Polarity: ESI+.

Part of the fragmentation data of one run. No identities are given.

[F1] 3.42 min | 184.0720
strong (>30%): 112.0746 116.9728 122.9869 131.9736 140.0701
medium (5-30%): 72.9383 84.9590 113.9632 115.9629 123.0403 130.9647 132.9607 137.1017 140.0952 148.9647 148.9740 159.9666 166.0495

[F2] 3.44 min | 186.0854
strong (>30%): 112.0755 140.0707 141.0749
medium (5-30%): 83.0355 84.0429 84.0788 86.0603 89.0467 97.0679 102.9738 113.0824 114.0580 117.9456 124.0424 132.9677 140.9862 147.9835 163.0451

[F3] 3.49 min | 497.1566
strong (>30%): 415.0976 433.1064 451.1205 479.1140 480.1089
medium (5-30%): 98.0613 129.0169 140.0155 159.0954 160.9894 197.0914 287.0784 305.0829 323.1115 369.1023 413.9298 416.0941 497.1550

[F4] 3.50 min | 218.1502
strong (>30%): 130.9814 132.9952 136.9504 148.9883 159.0676 176.9854
medium (5-30%): 85.0281 88.9658 89.9445 100.9681 134.9735 135.9490 146.9759 153.9589 154.9768 163.1468 166.0474 194.9919

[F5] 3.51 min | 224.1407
strong (>30%): 91.0512 93.0689 103.0515 119.0464 121.0676 165.0505
medium (5-30%): 80.0580 89.0395 92.0561 96.0795 134.9895 136.0909 160.9719 164.0420 166.0811 177.1678 207.1111 213.0126

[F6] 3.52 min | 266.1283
strong (>30%): 84.0465 137.0701 147.0917 203.0809
medium (5-30%): 92.0517 120.0467 121.0531 122.9741 136.0596 138.0750 144.0693 175.0948 175.1140 181.9885 185.0681 195.0838 196.9527 249.0894

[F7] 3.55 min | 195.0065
strong (>30%): 107.0492 135.0424
medium (5-30%): 77.0340 81.0307 105.0408 105.0706 108.0573 109.0733 123.0555 136.0552 138.0642 157.0879 172.9308

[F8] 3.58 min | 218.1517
strong (>30%): 85.0282 130.9799 132.9933 176.9825
medium (5-30%): 114.9819 116.9585 118.9424 125.0042 130.9750 136.9540 144.9600 153.9654 154.9674 158.9729 159.0662 159.0838 172.0060 194.9943

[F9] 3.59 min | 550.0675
strong (>30%): 243.0442 416.0504 460.0396 506.0411
medium (5-30%): 93.0576 129.9681 171.0177 186.0023 187.0853 203.9923 216.0260 225.0186 244.0415 278.0389 327.8706 342.3550 417.0502 507.0405

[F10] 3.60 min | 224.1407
strong (>30%): 91.0548 93.0703 121.0594 165.0554
medium (5-30%): 78.0450 83.0871 88.9586 90.0476 91.0805 93.0786 103.0592 104.9561 118.9402 121.0704 122.0658 149.0238 165.0852 186.9346

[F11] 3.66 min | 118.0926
strong (>30%): 96.5317 100.6215 105.0361
medium (5-30%): 71.2990 83.0871 101.5527 111.4895

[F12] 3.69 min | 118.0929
strong (>30%): 90.9023 92.9719 105.0392 106.9668
